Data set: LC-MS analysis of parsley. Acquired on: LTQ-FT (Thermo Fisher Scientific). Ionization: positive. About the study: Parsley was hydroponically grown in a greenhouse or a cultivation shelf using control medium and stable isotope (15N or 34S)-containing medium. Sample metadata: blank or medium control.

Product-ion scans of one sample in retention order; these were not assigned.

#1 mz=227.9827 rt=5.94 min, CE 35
186.8780:100 210.0962:3

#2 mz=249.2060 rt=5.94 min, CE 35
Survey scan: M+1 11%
100.9104:4 114.9300:39 116.9592:17 172.9579:100 174.9138:11 191.2466:2 193.1397:5 203.0097:7 205.0684:4 208.0112:10 231.0456:16

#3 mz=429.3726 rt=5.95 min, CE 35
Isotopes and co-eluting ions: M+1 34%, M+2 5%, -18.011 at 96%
163.1345:4 174.9677:4 177.1071:4 203.0899:5 217.2062:5 231.2633:6 235.1806:13 287.3070:5 323.1708:5 383.2527:8 388.0131:14 393.4654:39 410.8961:22 411.5063:100

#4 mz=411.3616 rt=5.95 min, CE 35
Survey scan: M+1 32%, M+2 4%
144.9974:3 177.2022:3 189.1691:3 205.1419:4 207.2493:3 219.2239:5 227.1860:3 241.2562:7 259.1408:2 273.1989:4 297.3208:6 339.4040:4 395.3743:100 396.0205:2

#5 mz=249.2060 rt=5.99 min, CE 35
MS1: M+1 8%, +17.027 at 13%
100.9216:5 114.8756:31 116.9857:13 173.0052:100 175.0091:9 193.0608:5 204.9151:4 207.8965:11 221.0084:4 226.0775:3 231.0791:18 233.7959:2

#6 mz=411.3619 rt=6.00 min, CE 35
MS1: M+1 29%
133.0279:25 159.0399:17 193.2015:19 213.0239:27 241.2362:29 255.3042:43 273.2469:28 301.3156:40 325.3560:26 367.2312:18 371.8777:30 385.2550:92 387.0106:17 394.9084:100

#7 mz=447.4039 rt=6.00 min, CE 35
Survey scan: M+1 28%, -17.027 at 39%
132.9313:9 195.1712:11 255.0179:32 313.2722:70 343.0137:14 367.1500:14 384.3320:23 403.1758:11 405.0539:11 411.2914:15 419.5025:25 429.4319:100 431.4597:14 432.8474:12

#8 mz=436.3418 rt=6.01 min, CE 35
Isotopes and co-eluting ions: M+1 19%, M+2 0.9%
161.0056:4 168.9229:4 170.9649:4 209.1223:5 267.1687:5 283.1931:10 340.1854:5 391.4689:100 392.2730:84 395.3303:4 396.0390:10 407.2569:6 413.4045:7 419.4091:57

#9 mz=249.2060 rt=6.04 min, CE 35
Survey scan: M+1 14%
100.9507:2 114.9276:41 116.9285:15 173.0390:100 175.0440:12 189.0372:4 191.1122:3 193.2336:5 203.0825:7 207.8639:9 231.1266:16 237.1782:3

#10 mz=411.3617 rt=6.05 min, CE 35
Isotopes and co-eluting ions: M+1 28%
173.1850:3 201.1635:4 223.0643:2 273.1805:4 301.3524:5 323.2832:4 353.4253:4 357.3810:6 367.4512:6 395.4071:100

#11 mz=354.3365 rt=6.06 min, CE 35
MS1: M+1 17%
111.1183:2 128.9502:4 285.1550:3 313.1994:100 331.1430:45 336.1371:7 337.0312:4

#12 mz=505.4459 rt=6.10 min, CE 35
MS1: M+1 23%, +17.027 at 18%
254.9540:100 313.1162:76 374.0733:13

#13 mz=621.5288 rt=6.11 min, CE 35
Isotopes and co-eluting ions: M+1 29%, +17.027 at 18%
265.2441:18 313.2243:90 335.0570:23 413.1104:18 501.7509:100 580.3758:18 599.2221:16 603.4432:15

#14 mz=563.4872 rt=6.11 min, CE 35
221.0393:29 233.1553:21 255.1731:48 309.0400:20 310.3179:33 312.9412:100 371.2853:54 487.0290:21 505.1984:57 518.4388:20 526.4494:23 536.0792:32 543.4426:33 545.7784:31

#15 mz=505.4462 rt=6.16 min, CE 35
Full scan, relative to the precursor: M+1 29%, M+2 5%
175.1466:12 196.9346:25 212.8096:9 234.9638:8 255.0847:46 283.1763:13 313.1116:100 429.1485:10 440.9630:11 464.7393:17 469.4566:21 476.9024:10 487.0797:20 488.6817:9

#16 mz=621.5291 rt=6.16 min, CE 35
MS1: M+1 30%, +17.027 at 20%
211.1128:19 255.1115:14 313.1846:100 335.3855:24 370.8707:27 447.4866:24 576.2615:32 577.5563:16 586.4487:31 603.3755:40

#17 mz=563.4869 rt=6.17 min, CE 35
183.0344:11 197.1460:24 313.0515:100 324.1606:40 370.4583:58 371.1679:50 395.3173:27 491.5872:21 520.0958:11 522.0829:21 524.6398:16 527.5842:38 535.5390:17 545.5707:45

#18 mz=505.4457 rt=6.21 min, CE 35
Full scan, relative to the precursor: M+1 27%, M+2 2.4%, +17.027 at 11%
233.2326:9 255.1242:100 311.1260:51 313.1240:20 371.1033:12 486.9712:26 487.5893:24 490.4594:16

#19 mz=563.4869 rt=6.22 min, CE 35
287.1345:14 297.2639:16 312.7834:72 370.2226:20 371.1761:100 435.3397:22 456.7344:26 518.2894:37 545.6774:57 551.2239:48

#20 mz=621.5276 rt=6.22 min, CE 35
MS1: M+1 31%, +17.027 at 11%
310.3504:23 313.1663:100 368.7427:31 371.1212:23 428.8957:23 487.1604:19 505.4854:25 549.8291:31 593.1011:23 602.9286:47 603.6594:19

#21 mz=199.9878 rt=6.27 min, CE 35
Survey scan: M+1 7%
158.8316:100 182.0342:3

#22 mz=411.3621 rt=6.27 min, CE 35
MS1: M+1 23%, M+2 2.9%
129.1383:5 146.9446:6 157.1294:13 163.1264:7 172.9077:17 213.1790:5 277.1511:9 299.2999:20 313.3213:8 356.9949:5 365.2405:6 365.8957:6 393.4051:100 401.8582:9

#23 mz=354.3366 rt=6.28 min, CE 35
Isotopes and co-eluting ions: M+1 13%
313.3083:29 326.3751:100 331.0947:17 336.2524:4

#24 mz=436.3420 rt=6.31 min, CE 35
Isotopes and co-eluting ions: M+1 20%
148.8875:7 199.2017:3 249.9875:2 391.2296:100 418.3756:9 419.1150:3 428.2815:2

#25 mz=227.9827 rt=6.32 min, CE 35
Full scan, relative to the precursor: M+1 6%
186.8940:100 209.1899:3 210.1820:2

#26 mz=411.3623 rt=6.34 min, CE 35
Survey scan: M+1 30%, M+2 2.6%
163.1843:10 175.2119:7 197.1344:18 201.2526:8 203.2088:8 239.2732:6 242.9924:6 256.9344:11 320.7658:8 337.3167:8 370.0771:14 382.8479:11 387.9232:5 393.3646:100

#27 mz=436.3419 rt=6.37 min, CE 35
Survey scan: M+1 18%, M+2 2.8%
149.0210:2 243.0413:3 260.8160:3 278.9830:4 334.2261:2 363.0594:3 391.1251:100 395.0301:2 418.6582:4

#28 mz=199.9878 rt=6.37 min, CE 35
97.8915:3 158.8445:100 181.9917:3

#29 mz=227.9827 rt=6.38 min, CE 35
186.9671:100 200.0193:2 210.1115:3

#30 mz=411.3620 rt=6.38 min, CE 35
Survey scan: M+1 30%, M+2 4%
122.9207:40 145.0054:57 163.1693:65 185.0065:40 188.9974:42 204.9170:36 211.1494:64 213.2154:36 225.1046:68 235.0658:39 238.9988:40 243.2356:89 271.1829:100 392.8780:50

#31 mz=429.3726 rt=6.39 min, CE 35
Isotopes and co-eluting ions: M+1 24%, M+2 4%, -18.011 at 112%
135.1007:5 167.1802:3 190.9062:3 203.1021:3 221.0528:4 235.2181:11 241.2675:4 257.2381:4 365.4382:4 371.2978:12 373.3200:4 383.3707:7 388.0161:5 411.3925:100

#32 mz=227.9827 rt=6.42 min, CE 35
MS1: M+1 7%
186.8758:100 209.0610:5 210.1066:2

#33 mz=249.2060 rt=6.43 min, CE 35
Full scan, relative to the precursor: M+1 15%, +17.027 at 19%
114.9324:26 116.8589:7 172.9885:100 175.0123:11 193.1615:2 203.0288:3 205.0446:3 207.9230:8 230.9604:16

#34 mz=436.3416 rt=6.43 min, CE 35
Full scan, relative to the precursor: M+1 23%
171.1216:5 177.0710:6 281.2164:3 319.2538:3 364.2574:5 367.4152:3 383.2700:3 391.2226:31 392.2253:100 413.2607:5 419.3216:23 428.7381:18

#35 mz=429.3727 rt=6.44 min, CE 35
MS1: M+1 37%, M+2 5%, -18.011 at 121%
178.9945:3 196.9469:4 209.0334:3 217.0792:5 234.9012:4 247.2442:7 285.3128:5 371.1989:3 383.4584:3 384.0844:3 388.2886:6 393.4717:34 409.9125:3 411.3898:100

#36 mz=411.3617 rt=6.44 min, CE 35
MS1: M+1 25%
132.8925:4 159.0347:6 204.8815:3 245.1585:3 255.2348:3 273.2275:4 283.0895:7 301.2644:4 311.2974:4 371.9791:7 391.1479:4 392.3804:4 395.4635:100 398.3378:3

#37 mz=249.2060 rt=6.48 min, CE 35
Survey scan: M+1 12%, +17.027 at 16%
114.9229:28 116.9344:13 153.1638:3 172.9770:100 175.0151:6 192.9845:2 203.0450:7 207.9872:8 221.0790:3 225.7375:2 231.0982:12

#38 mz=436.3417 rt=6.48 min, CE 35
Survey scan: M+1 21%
221.9817:4 239.0949:5 255.2647:4 280.0300:8 287.0186:5 310.3478:6 322.3722:5 328.2779:6 391.1658:35 392.1891:100 397.0558:4 401.9252:5 418.4142:11 419.3786:21

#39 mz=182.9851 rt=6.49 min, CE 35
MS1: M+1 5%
141.8457:100

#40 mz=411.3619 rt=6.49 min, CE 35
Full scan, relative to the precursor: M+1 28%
153.0589:2 159.0195:4 189.2164:2 255.3032:7 257.0597:2 259.2068:6 261.0751:3 273.1327:2 275.3208:3 297.3043:6 385.3577:7 394.1616:2 395.3967:100 402.7117:4

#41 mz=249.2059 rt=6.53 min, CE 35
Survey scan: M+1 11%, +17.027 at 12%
100.8493:7 114.9180:27 116.9570:10 173.0150:100 174.8391:7 193.1293:2 203.0210:12 204.9886:2 207.7878:7 208.9143:3 231.1572:14

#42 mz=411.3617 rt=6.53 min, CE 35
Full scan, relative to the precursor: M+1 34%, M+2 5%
155.9340:2 189.0440:2 227.2720:3 231.2857:3 233.2641:2 241.2211:3 287.2334:5 297.3684:4 339.9275:3 351.3188:2 353.4258:4 371.3638:7 372.0050:5 395.4093:100

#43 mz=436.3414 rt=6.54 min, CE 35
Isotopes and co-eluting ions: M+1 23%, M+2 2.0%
207.1277:4 257.0172:4 283.2519:10 323.1717:6 335.3152:6 341.2760:11 378.0046:5 391.1907:42 392.0076:100 393.4347:7 409.4168:8 418.8174:13 428.1641:6 433.5247:7

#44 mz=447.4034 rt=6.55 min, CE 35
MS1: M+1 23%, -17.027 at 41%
161.0247:8 169.0023:10 181.1459:6 197.1202:7 255.0445:33 265.9803:8 297.1881:12 313.1140:100 341.9252:9 371.4379:8 378.0355:11 412.1081:8 414.1461:13 429.3996:81

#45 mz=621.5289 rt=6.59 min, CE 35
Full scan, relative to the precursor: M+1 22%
255.1926:46 290.8475:56 313.0583:87 369.8804:56 370.9834:43 383.1351:37 395.4239:46 422.3940:27 428.3535:38 430.3781:27 559.7517:27 563.5620:27 576.3547:38 603.3120:100

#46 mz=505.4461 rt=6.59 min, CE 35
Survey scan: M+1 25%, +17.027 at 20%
196.8562:13 205.0624:8 211.2672:12 255.0731:77 310.3505:21 313.2666:100 407.2966:8 447.4716:11 459.2434:36 487.5830:21

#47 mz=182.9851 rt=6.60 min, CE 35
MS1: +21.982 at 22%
141.8340:100 159.7018:2

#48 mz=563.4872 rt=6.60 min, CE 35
197.1042:20 232.9630:12 255.1437:55 281.1937:22 313.1389:34 369.1406:17 371.0253:51 472.9673:28 481.9045:20 483.4462:13 533.4228:11 545.4268:100

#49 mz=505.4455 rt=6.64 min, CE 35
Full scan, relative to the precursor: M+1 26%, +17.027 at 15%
223.1057:9 310.3530:21 313.0282:100 370.1137:8 371.1999:11 403.7495:13 415.8355:7 425.8749:9 435.2713:7 441.8594:10 460.1898:9 463.8303:7 469.0458:9 487.7725:32

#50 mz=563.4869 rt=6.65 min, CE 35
175.1102:17 254.7394:47 291.1600:9 299.3063:11 313.1734:100 325.3946:17 465.7849:18 472.4780:14 506.8492:9 519.4036:9 535.3387:8 546.3828:20

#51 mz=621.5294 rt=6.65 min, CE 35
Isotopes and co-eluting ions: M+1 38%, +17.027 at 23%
254.0296:20 311.1199:28 312.9385:100 338.4125:33 604.0141:31 605.8646:26

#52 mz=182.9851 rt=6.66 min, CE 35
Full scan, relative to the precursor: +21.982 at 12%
141.8282:100

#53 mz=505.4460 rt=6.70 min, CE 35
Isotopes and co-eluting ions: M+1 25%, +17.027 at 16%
255.1437:32 309.2164:20 311.2567:19 313.0206:100 320.0911:17 477.5031:13 487.9276:29

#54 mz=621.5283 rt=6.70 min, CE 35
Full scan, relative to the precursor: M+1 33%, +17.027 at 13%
313.1279:45 445.2248:20 586.2419:42 603.1818:100

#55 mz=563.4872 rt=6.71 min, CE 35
291.0908:28 309.2772:26 312.6826:30 313.3480:81 326.7534:26 349.1142:22 487.1284:24 497.9396:26 521.8382:67 527.3790:36 545.4366:100

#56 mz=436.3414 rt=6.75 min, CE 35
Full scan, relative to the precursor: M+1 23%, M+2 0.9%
149.0160:3 260.0238:3 391.2410:100 418.2641:5 419.2855:4

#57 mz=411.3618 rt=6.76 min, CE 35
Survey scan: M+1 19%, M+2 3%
134.9698:10 142.1690:7 145.0322:9 154.9727:8 159.1039:8 160.8989:8 175.0249:7 271.2104:20 281.3004:9 327.3614:11 351.3726:8 383.4449:12 393.4191:100 402.8957:9

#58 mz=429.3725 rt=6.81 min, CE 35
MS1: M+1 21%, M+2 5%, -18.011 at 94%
133.0730:5 159.0192:4 189.0863:8 202.0742:4 203.1258:7 221.2763:8 253.1721:4 254.8978:4 289.2318:4 371.4359:7 383.2443:14 410.4109:14 411.4080:100 420.7628:5

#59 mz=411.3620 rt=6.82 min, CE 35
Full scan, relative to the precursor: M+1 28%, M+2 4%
156.9462:8 159.1638:11 160.9880:5 175.1164:7 189.0523:5 197.1466:7 235.2805:5 271.2485:10 273.1637:6 337.1886:7 351.2426:15 365.2387:5 382.8898:9 393.4670:100

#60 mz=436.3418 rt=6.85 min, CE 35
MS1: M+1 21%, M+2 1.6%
391.0638:100

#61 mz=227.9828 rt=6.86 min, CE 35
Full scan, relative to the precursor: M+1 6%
186.8848:100 209.2080:2 210.0919:3

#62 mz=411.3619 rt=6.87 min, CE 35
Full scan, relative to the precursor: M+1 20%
145.1227:10 157.0913:21 160.9880:8 171.1461:9 175.1267:13 191.2350:16 201.0389:11 215.2399:16 239.1023:14 287.2972:10 309.3441:11 369.4023:16 383.2788:9 393.4082:100

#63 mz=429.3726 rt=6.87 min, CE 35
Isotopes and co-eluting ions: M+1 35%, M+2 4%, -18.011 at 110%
133.0177:3 195.0894:5 235.2794:13 239.2993:5 275.2612:9 299.0589:5 341.1899:9 371.3879:10 383.2554:8 387.6732:8 400.4430:4 411.4292:100 414.9450:3 419.9920:3

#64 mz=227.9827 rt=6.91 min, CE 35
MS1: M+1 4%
186.9353:100 210.2044:3

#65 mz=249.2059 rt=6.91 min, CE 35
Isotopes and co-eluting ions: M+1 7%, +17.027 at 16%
100.8716:5 114.9211:32 116.9770:14 173.0089:100 174.9313:6 176.1087:3 203.0820:5 204.9667:4 208.0619:3 221.1710:3 231.1196:17

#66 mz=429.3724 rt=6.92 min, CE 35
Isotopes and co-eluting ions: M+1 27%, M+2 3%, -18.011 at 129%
132.9693:4 189.0517:7 221.2765:4 229.0778:5 231.0587:6 247.2095:10 285.2996:5 295.3572:5 304.2737:6 341.2177:6 355.2326:4 371.3817:9 393.4804:34 411.4702:100

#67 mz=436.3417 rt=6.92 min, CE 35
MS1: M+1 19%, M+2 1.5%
150.1772:3 177.1635:3 213.2608:3 233.2918:13 243.0126:7 283.0676:7 391.0965:46 392.1840:100 396.4501:4 418.7507:5 419.4705:13 420.2363:4 422.1113:5 428.8657:3

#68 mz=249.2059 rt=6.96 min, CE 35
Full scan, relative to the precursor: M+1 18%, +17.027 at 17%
114.9283:26 116.9307:9 173.0488:100 175.0875:8 193.0965:3 202.9818:5 204.9113:5 208.0832:6 208.9377:2 221.0363:2 228.9387:3 231.0582:31

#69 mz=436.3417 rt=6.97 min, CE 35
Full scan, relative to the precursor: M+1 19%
155.1943:5 267.0990:3 299.3023:4 331.8005:3 335.7033:5 378.3526:7 391.2862:37 392.0583:100 392.7090:5 395.8981:25 401.3562:6 406.3496:4 419.4161:28 427.7860:4

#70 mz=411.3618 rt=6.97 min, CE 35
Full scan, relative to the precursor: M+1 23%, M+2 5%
158.8397:6 173.0981:5 177.1043:3 189.0774:4 201.1737:4 203.2234:4 227.0923:4 273.2960:10 315.2574:8 325.3292:4 359.4091:3 372.1464:7 385.1725:4 395.4504:100

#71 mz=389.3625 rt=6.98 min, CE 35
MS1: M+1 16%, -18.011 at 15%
118.9452:7 197.0553:14 254.9352:100 265.0321:7 277.1702:8 296.9175:8 313.1903:43 336.9468:7 344.0098:9 348.1736:21 357.2137:7 361.8203:18 371.2745:27 372.2389:25

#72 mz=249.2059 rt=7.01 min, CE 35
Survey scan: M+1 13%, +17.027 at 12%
96.8670:3 100.9385:7 114.9459:42 117.0018:15 172.9733:100 175.0895:9 186.9597:3 203.2141:4 204.9023:3 207.9928:12 221.0034:3 231.0929:20 246.2307:2

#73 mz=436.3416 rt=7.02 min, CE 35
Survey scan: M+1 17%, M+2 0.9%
180.9445:4 283.2639:6 287.2161:4 391.3204:35 392.2349:100 395.4527:4 396.0880:6 401.4129:3 405.2218:3 407.3446:5 419.1049:25 419.8007:6 422.1792:8 429.3858:6

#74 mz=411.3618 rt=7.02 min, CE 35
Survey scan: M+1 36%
137.0736:4 163.1951:3 187.0788:3 189.2421:5 241.2939:3 243.1617:3 255.1781:2 269.2651:2 273.2349:3 297.0441:5 301.2103:4 315.3802:5 393.1629:2 395.4809:100

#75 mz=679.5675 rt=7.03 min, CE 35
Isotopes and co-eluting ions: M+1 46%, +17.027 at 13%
269.0562:51 348.9100:100 371.3268:47 411.2140:66 487.2346:42 623.4496:66 663.9208:85

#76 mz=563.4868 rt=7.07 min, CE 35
221.0120:15 252.9896:14 313.2502:100 324.3148:29 341.4034:18 370.9568:29 393.6582:22 438.0553:15 447.0817:14 516.9205:20 521.8120:15 534.9560:21 544.2955:26 548.1213:19

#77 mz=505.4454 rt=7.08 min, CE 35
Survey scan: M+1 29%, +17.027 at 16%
255.2313:48 267.2671:18 313.1416:100 323.3761:19 370.7826:31 379.2746:14 399.3037:12 460.9821:13 464.3257:22 474.3207:32 475.6540:31 483.0255:13 483.8933:23 488.4338:19

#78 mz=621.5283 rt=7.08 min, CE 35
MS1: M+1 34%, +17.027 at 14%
313.3458:100 399.8121:16 489.4671:23 557.5804:35 566.2986:14 603.4598:25

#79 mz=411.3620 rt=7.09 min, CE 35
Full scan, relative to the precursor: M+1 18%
133.0242:3 173.0800:5 241.2642:5 251.2014:3 255.3008:6 273.0815:3 283.0363:4 297.2542:7 301.2109:6 315.3021:4 355.2747:3 385.3753:6 395.4208:100 405.1736:3

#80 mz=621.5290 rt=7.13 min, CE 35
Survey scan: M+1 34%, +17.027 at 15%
255.2687:26 313.2747:61 371.1500:42 505.1981:100 526.7618:26 575.6948:31 579.8815:28 585.0556:24

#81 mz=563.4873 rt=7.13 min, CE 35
255.1259:23 306.3636:26 312.0459:24 313.3470:100 327.0376:20 355.1350:16 371.3228:27 461.1461:19 504.7387:22 534.3392:36 535.0027:18 536.1650:17 545.5294:39 546.2192:26

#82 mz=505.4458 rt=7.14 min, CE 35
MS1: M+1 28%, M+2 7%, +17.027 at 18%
175.0919:19 196.7945:36 227.0982:14 233.2112:19 264.9528:22 309.3736:32 313.1598:100 345.8067:28 412.0575:13 443.0946:19 459.2353:17 481.8679:25 486.7815:36 489.2896:19

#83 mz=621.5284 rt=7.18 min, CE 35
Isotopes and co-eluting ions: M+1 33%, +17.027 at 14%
312.8561:86 349.2823:56 383.3589:86 547.1414:47 597.9167:100

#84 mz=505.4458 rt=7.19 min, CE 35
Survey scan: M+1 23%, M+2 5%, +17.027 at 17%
255.1198:49 313.1820:100 338.1768:24 381.1472:14 459.9910:14 469.1195:23

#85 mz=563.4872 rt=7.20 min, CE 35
197.0309:34 254.8095:100 256.3021:25 299.2726:34 324.3848:28 365.8192:34 371.0937:52 445.0267:34 457.3685:66 526.6274:22 544.9086:40 545.6097:71 549.1079:40

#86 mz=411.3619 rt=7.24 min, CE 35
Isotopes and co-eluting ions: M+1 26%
145.1718:73 147.0139:47 156.9232:75 163.1953:100 177.1616:47 183.0593:59 199.2559:28 205.2204:59 217.2402:41 229.2634:52 243.2841:34 263.0346:33 275.3055:47 370.1783:29

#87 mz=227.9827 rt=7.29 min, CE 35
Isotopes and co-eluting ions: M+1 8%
186.9122:100 209.1736:7 210.0739:4

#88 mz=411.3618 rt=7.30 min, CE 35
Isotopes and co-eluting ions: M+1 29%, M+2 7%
156.9250:8 161.0645:11 162.9206:18 172.8568:8 185.0295:7 201.1937:7 203.2237:17 239.1143:16 291.2296:7 365.0109:8 366.4051:12 393.4000:100 394.4462:10 395.7991:7

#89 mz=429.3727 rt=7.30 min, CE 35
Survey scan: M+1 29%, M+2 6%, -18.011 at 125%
157.0623:5 159.0839:3 177.0740:6 217.1531:5 221.0629:11 239.1436:8 271.2631:8 275.1336:9 289.1065:3 323.2106:3 331.3779:6 339.4000:5 409.9270:4 411.3833:100

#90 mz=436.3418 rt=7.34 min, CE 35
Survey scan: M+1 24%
149.0578:2 309.2302:3 318.7799:2 390.4373:22 391.1372:100 408.7549:2 418.4854:8 419.3990:4

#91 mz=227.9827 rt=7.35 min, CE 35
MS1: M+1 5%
186.9036:100 209.2070:6 210.0084:3
